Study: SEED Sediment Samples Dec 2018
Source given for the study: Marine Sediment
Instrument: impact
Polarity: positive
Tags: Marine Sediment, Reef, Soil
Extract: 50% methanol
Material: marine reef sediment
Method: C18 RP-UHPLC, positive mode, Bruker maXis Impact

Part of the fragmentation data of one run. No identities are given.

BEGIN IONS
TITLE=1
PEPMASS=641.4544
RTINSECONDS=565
158.9598 2
200.9498 8
216.9179 3
283.2621 5
311.2889 3
336.9274 2
566.3646 4
610.3983 3
638.6059 3
641.4561 100
END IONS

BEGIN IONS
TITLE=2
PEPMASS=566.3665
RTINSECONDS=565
226.9484 1
227.1986 1
566.3663 100
END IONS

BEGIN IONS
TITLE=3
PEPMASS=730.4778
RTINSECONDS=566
200.9494 1
226.9481 1
320.8599 1
566.3642 1
566.8692 1
581.3539 17
581.8571 9
582.3538 5
582.8542 2
730.4774 100
END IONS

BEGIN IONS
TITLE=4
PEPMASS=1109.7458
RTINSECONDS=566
226.9484 2
227.1972 1
362.9227 1
1109.7454 100
END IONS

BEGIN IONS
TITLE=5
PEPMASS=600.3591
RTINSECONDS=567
158.9604 6
190.9225 4
200.9490 28
226.9494 5
566.3668 100
566.8656 53
567.3686 22
567.8691 3
597.4277 69
598.4304 23
END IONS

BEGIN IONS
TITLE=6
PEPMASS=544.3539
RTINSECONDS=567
227.1966 1
544.3533 100
END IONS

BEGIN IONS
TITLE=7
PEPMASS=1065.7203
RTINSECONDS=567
227.1978 1
1065.7200 100
END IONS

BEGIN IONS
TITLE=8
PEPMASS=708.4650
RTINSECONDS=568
90.9739 2
200.9505 6
226.9499 3
336.9232 2
544.3530 3
559.3420 15
559.8423 10
560.3455 4
560.8450 3
708.4648 100
END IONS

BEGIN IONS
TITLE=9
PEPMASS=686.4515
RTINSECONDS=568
158.9600 1
200.9520 1
216.9213 1
218.9169 1
226.9474 3
537.3284 22
537.8276 12
538.3319 7
538.8314 1
686.4517 100
END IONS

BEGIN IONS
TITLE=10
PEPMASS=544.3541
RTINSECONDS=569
90.9749 1
200.9482 1
216.9180 1
226.8763 1
544.3534 100
END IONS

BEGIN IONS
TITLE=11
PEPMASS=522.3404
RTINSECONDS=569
184.8866 1
227.1990 1
252.8739 1
320.8603 1
522.3404 100
END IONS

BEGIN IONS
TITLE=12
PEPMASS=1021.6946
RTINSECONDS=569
1021.6952 100
END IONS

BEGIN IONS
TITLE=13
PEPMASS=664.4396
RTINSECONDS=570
158.9624 4
200.9481 5
226.9491 7
252.8749 3
321.2401 2
326.9011 2
515.3148 18
515.8176 12
516.3158 6
664.4385 100
END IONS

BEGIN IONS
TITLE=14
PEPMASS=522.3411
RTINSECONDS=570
158.9624 1
184.8852 2
226.9501 1
227.1983 1
252.8734 2
522.3406 100
END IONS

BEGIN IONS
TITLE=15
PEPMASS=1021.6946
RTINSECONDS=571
226.9484 1
1021.6948 100
END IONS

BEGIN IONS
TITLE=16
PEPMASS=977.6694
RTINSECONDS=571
977.6691 100
END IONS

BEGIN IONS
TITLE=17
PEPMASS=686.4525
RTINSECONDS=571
158.9584 3
200.9506 6
216.9200 6
218.9163 4
226.9489 6
409.2888 6
497.3418 4
500.3273 4
515.3099 3
686.4513 100
END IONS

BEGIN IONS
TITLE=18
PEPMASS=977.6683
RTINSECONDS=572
977.6682 100
END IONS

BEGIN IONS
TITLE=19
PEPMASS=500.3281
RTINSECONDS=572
90.9747 20
158.9613 47
184.8870 14
226.9482 20
227.9521 3
252.8747 11
500.3278 100
END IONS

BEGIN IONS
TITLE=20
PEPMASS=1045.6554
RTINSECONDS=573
158.9608 3
226.9496 6
977.6680 100
978.6711 53
979.6751 17
980.6776 4
END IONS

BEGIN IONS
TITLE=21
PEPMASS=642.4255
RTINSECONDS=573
158.9598 4
200.9487 8
226.9474 4
453.3113 6
497.3439 6
541.3697 4
585.3884 4
621.0571 4
640.4380 89
642.4270 100
END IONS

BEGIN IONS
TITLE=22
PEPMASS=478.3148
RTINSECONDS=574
80.9463 17
216.9219 17
478.3140 100
END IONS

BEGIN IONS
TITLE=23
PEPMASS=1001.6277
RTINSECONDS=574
933.6420 100
934.6454 52
935.6493 16
936.6498 4
998.7127 3
END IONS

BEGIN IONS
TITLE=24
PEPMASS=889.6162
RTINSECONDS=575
889.6165 100
END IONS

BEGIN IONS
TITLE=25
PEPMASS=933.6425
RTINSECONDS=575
226.9478 1
933.6421 100
END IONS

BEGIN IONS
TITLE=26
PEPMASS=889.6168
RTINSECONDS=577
889.6171 100
END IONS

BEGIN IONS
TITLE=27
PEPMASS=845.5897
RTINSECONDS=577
845.5903 100
END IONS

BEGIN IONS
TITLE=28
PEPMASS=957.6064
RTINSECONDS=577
226.9485 10
889.6160 100
890.6201 55
891.6231 15
892.6295 5
953.6824 17
954.6902 22
955.6926 10
957.6185 8
END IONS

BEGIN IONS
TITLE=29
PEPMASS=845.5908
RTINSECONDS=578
845.5912 100
845.9811 1
846.0802 1
END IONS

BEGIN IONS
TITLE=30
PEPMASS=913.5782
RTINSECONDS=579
845.5906 100
846.5946 47
847.5990 13
910.6677 3
END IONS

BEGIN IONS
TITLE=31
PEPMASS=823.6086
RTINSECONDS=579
226.9484 6
227.1980 100
228.2013 14
523.3583 6
821.6044 54
823.6140 6
END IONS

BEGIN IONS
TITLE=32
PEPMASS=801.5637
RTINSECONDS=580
801.5643 100
END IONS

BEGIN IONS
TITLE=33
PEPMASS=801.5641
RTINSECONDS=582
801.5644 100
801.9427 1
END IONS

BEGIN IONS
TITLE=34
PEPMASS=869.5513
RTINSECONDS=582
158.9619 5
200.9491 7
226.9485 13
362.9245 3
801.5627 100
802.5661 47
803.5703 10
804.5753 3
END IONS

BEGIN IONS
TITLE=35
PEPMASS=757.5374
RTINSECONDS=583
757.5381 100
END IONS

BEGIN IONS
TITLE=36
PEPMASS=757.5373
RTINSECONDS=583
757.5380 100
757.9062 1
758.0012 1
END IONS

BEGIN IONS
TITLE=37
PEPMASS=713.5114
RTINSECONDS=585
713.5114 100
END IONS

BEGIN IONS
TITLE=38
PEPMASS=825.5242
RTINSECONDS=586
90.9752 9
158.9620 36
216.9191 42
218.9140 19
226.9493 100
352.8936 25
362.9248 21
420.8790 14
757.5328 44
758.5266 23
END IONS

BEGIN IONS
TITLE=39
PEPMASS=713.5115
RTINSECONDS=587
713.5118 100
713.8687 1
END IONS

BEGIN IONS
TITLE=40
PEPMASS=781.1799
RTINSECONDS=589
158.9617 3
200.9475 7
216.9181 4
226.9488 11
310.9271 4
320.8614 2
378.9111 4
420.8781 2
779.5049 2
781.1792 100
END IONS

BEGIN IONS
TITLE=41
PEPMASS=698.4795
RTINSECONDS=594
90.9737 6
158.9608 13
200.9494 12
216.9187 5
218.9179 5
226.9479 86
362.9211 10
378.9230 5
430.9057 5
698.4782 100
END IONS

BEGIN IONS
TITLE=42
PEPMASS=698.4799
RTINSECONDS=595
90.9762 7
158.9612 27
200.9497 16
218.9169 5
226.9484 79
294.8640 4
294.9306 3
336.9247 3
362.9195 7
698.4775 100
END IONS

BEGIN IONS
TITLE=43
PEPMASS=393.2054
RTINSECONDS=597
90.9746 14
393.2057 100
END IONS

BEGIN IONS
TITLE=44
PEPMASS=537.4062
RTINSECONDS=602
158.9597 7
200.9491 100
216.9189 9
226.9476 8
256.2605 31
282.2775 11
283.2611 11
284.2922 9
311.2912 38
537.4082 95
END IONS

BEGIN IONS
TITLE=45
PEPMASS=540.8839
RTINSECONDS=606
158.9596 4
200.9486 100
226.9502 10
256.2596 29
257.2621 5
283.2671 4
284.2905 15
311.2908 25
312.2973 8
336.9231 8
END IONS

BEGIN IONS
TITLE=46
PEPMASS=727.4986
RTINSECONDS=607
90.9744 14
158.9606 14
200.9492 18
216.9188 34
226.9492 42
252.8750 14
388.8471 14
685.4252 19
686.4347 9
727.4984 100
END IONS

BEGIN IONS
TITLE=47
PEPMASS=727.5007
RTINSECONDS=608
90.9744 15
158.9590 22
200.9472 17
216.9182 33
226.9473 50
252.8719 16
320.8607 19
685.4341 15
704.4328 9
727.4982 100
END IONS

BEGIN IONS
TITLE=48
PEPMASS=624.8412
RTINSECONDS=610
158.9603 7
216.9191 12
218.9184 5
226.9479 22
393.9673 4
477.9830 4
539.9995 7
558.0117 4
622.0222 100
623.0241 19
END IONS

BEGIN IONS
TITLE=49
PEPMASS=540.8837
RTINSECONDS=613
64.9768 5
158.9619 7
200.9485 100
226.9471 6
256.2577 8
282.2767 6
283.2636 7
284.2891 10
311.2902 12
336.9253 6
END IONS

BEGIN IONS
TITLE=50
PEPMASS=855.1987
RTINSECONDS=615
158.9587 15
200.9488 35
216.9202 26
226.9484 78
310.9212 26
336.9225 13
378.9068 31
446.8992 13
514.8798 19
855.1958 100
END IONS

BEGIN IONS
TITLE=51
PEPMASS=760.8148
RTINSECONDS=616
158.9618 21
216.9187 43
218.9167 14
226.9474 100
352.8928 23
420.8765 18
757.0275 15
757.5245 20
758.0272 9
758.5300 8
END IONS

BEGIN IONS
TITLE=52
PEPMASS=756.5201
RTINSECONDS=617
90.9750 7
158.9610 20
200.9485 10
216.9186 38
218.9171 12
226.9479 92
352.8932 20
362.9220 7
420.8782 11
756.5212 100
END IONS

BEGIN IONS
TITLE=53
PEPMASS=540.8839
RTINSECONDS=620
64.9774 5
158.9605 8
200.9487 100
216.9171 5
226.9495 5
256.2600 12
257.2648 4
283.2620 4
311.2894 10
336.9211 6
END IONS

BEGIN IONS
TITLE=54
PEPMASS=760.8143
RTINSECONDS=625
90.9738 8
158.9616 16
200.9487 11
216.9193 47
218.9152 20
226.9482 100
294.9350 7
352.8945 23
362.9213 16
420.8777 19
END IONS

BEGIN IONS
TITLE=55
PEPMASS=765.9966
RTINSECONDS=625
90.9749 12
158.9609 25
200.9496 10
216.9196 7
218.9161 17
226.9480 100
354.8927 8
362.9190 15
625.3765 9
765.9951 27
END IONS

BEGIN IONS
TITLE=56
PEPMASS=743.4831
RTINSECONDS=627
90.9742 8
158.9630 16
200.9491 100
216.9182 23
218.9160 17
226.9477 29
336.9235 49
404.9108 17
472.8956 5
743.4866 15
END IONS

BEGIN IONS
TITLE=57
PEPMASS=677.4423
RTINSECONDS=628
158.9611 9
200.9489 100
216.9179 22
218.9167 8
226.9474 20
336.9229 24
404.9112 6
537.3248 15
537.8298 7
677.4426 70
END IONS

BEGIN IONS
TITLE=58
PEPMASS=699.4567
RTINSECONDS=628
90.9730 14
158.9609 30
200.9500 14
218.9159 5
226.9478 100
227.9523 5
294.9366 7
362.9219 13
430.9077 9
699.4511 16
END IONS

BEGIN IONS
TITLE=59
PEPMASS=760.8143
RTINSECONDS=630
90.9755 7
158.9610 22
200.9498 12
216.9191 52
218.9140 15
226.9475 100
352.8932 27
354.8903 10
362.9236 10
420.8787 18
END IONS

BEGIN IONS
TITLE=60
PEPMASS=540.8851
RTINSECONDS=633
90.9775 4
158.9608 12
200.9494 100
216.9164 7
226.9455 6
256.2568 14
283.2591 8
284.2934 5
311.2940 7
336.9221 7
END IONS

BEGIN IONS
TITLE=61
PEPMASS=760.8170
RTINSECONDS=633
90.9749 10
158.9612 23
216.9195 50
218.9170 17
226.9473 100
352.8917 22
354.8902 9
362.9200 13
420.8807 19
422.8790 9
END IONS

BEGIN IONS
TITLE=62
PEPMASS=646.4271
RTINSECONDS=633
90.9739 7
158.9648 11
200.9502 6
216.9173 22
218.9148 8
226.9496 14
378.8171 6
646.4280 100
END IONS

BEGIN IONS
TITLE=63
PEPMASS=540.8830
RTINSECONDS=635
158.9612 8
200.9486 100
201.9534 3
216.9211 4
226.9495 9
256.2613 15
283.2572 5
284.2904 11
311.2935 12
336.9222 4
END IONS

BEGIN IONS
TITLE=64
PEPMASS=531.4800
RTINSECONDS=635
64.9764 3
90.9741 13
158.9618 26
190.9187 6
200.9488 33
226.9487 13
531.4792 100
END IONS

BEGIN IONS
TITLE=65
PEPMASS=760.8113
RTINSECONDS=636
158.9607 16
200.9475 11
216.9197 45
218.9179 18
226.9479 100
352.8925 24
354.8900 11
362.9214 11
420.8808 18
422.8752 8
END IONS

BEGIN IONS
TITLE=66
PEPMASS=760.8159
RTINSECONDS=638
158.9618 24
216.9193 39
218.9183 18
226.9479 100
227.9520 8
352.8907 18
354.8870 9
362.9210 9
420.8785 13
479.3267 13
END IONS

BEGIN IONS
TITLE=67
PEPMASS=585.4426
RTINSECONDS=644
158.9627 12
200.9493 23
216.9202 11
226.9484 18
243.9387 5
529.3696 5
530.3771 5
582.3959 7
583.3990 6
585.4421 100
END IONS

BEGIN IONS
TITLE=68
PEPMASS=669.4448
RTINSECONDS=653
90.9731 11
158.9617 54
200.9482 46
216.9178 16
226.9472 89
311.2896 27
312.2968 10
336.9205 8
667.6304 13
669.4479 100
END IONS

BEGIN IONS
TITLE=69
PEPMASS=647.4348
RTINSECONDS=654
90.9772 7
158.9608 12
200.9492 10
216.9199 20
218.9128 13
226.9470 28
611.4181 6
647.4349 100
END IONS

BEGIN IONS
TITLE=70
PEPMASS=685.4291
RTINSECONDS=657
90.9746 3
158.9608 5
200.9492 2
206.8939 1
216.9194 10
218.9170 5
226.9489 7
352.8931 1
410.8523 1
685.4283 100
END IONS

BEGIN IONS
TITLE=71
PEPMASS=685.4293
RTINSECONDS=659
216.9193 1
226.9487 1
685.4293 100
END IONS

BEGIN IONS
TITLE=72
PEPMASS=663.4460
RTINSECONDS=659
226.9479 16
383.1342 10
439.1998 28
495.2614 100
496.2627 30
551.3231 62
552.3271 23
607.3834 38
608.3868 14
663.4424 16
END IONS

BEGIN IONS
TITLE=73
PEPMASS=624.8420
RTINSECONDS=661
90.9751 10
158.9608 27
216.9196 45
218.9162 11
226.9488 55
352.8920 5
477.9835 6
540.0013 11
622.0224 100
623.0315 15
END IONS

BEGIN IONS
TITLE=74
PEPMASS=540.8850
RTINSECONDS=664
64.9773 9
90.9719 6
200.9490 100
216.9190 7
226.9484 10
256.2596 12
257.2655 6
282.2737 5
283.2597 6
284.2945 9
END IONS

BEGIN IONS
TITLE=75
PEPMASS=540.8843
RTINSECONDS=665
64.9759 8
90.9754 7
158.9620 7
200.9489 100
201.9530 5
226.9476 11
256.2608 11
283.2658 5
284.2926 7
336.9238 5
END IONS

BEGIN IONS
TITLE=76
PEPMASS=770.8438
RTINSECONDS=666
90.9745 5
158.9612 19
200.9487 6
216.9186 4
226.9479 100
227.9523 5
294.9337 10
362.9215 25
430.9086 14
END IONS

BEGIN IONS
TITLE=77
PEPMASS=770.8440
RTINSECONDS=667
90.9744 7
158.9608 16
200.9500 4
226.9478 100
227.9523 5
294.9338 8
362.9216 16
430.9116 11
END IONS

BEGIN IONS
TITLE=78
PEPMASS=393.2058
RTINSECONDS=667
90.9743 10
158.9615 9
391.1788 4
393.2051 100
END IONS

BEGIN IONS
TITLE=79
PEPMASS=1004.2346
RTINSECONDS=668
158.9602 18
200.9476 14
226.9481 100
336.9224 16
362.9237 35
404.9153 13
420.8817 10
430.9066 19
462.8707 11
1004.2371 71
END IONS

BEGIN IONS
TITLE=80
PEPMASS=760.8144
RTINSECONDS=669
90.9753 7
158.9623 22
216.9205 36
218.9174 18
226.9483 100
294.9350 8
352.8926 23
354.8927 10
362.9212 11
420.8795 15
END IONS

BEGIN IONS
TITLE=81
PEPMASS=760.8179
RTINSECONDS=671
90.9745 6
158.9613 26
216.9200 34
218.9168 13
226.9479 100
294.9346 9
352.8923 17
362.9220 12
420.8824 14
430.9095 6
END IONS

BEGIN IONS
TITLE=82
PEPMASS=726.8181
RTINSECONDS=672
90.9745 6
158.9605 13
200.9497 14
216.9198 22
218.9195 9
226.9487 47
352.8891 5
685.4290 100
686.4327 43
687.4397 18
END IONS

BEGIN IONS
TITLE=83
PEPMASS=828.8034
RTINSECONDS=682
158.9611 18
216.9203 42
218.9164 10
226.9484 100
294.9375 11
352.8941 38
354.8930 16
362.9220 28
420.8812 34
430.9076 14
END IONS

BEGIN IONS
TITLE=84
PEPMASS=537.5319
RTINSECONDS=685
200.9506 18
256.2610 3
281.2922 17
282.2765 100
283.2790 20
299.3017 22
300.3033 4
311.2882 4
END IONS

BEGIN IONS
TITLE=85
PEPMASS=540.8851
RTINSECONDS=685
158.9620 4
200.9493 44
256.2611 9
281.2927 11
282.2756 100
283.2787 43
284.2840 5
299.3020 13
300.3031 8
311.2896 6
END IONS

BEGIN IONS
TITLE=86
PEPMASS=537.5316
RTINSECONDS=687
200.9502 13
281.2921 17
282.2762 100
283.2797 20
299.3023 23
300.3039 4
END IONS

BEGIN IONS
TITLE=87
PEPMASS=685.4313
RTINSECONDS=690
90.9775 3
158.9606 18
200.9513 6
216.9210 31
218.9166 8
226.9482 39
336.9221 6
344.8661 3
410.8486 5
685.4322 100
END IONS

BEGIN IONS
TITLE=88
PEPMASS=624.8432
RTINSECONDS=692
90.9756 6
158.9606 19
216.9203 33
218.9188 7
226.9481 50
352.8916 6
393.9662 5
540.0055 8
622.0248 100
623.0299 14
END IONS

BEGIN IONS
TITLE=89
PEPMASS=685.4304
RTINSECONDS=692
80.9457 4
90.9779 3
158.9598 14
200.9507 8
216.9208 27
218.9175 11
226.9485 25
344.8631 3
352.8960 4
685.4344 100
END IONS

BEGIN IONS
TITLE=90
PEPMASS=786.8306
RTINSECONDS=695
90.9743 15
158.9621 25
200.9504 22
216.9213 20
226.9499 100
243.9372 11
336.9262 11
362.9257 15
378.9082 12
430.9069 13
END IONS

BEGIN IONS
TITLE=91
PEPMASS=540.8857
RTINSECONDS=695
64.9770 14
158.9624 6
200.9495 100
226.9483 7
256.2624 28
257.2647 6
282.2794 24
283.2789 14
284.2892 14
311.2954 11
END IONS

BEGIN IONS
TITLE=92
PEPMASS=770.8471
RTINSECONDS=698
90.9755 7
158.9619 18
226.9491 100
294.9368 8
362.9237 21
430.9095 12
END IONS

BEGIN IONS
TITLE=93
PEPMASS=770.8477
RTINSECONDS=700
90.9745 4
158.9619 19
226.9493 100
227.9531 4
294.9361 9
362.9236 26
430.9107 15
498.8968 4
END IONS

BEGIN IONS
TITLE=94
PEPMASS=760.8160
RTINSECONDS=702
158.9615 22
216.9202 41
218.9171 12
226.9493 100
294.9356 6
352.8965 20
354.8938 6
362.9252 11
420.8832 14
422.8783 5
END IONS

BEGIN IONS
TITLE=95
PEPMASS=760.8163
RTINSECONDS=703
90.9743 11
158.9622 24
200.9502 9
216.9203 46
218.9179 21
226.9488 100
352.8943 22
354.8924 9
362.9229 9
420.8848 12
END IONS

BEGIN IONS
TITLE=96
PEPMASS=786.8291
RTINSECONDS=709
158.9611 22
200.9510 11
216.9194 16
226.9494 100
243.9403 19
294.9387 7
336.9222 10
362.9225 21
447.8975 8
783.1799 11
END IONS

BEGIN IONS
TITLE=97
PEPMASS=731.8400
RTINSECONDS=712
90.9747 19
158.9614 44
200.9501 18
216.9220 7
226.9501 100
227.9561 8
362.9264 17
430.9042 5
498.9096 5
687.4506 7
END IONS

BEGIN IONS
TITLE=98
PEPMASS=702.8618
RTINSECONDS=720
90.9759 8
158.9624 23
200.9509 3
226.9499 100
227.9532 4
294.9370 7
362.9215 12
430.9090 6
END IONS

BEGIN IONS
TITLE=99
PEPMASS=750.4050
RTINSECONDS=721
158.9641 6
216.9212 11
218.9176 3
226.9498 16
352.8944 3
709.3775 100
710.3816 40
711.3792 40
712.3818 18
END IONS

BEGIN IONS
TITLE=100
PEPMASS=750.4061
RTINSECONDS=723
158.9621 4
216.9206 6
226.9498 7
709.3784 100
710.3813 51
711.3771 55
712.3788 20
END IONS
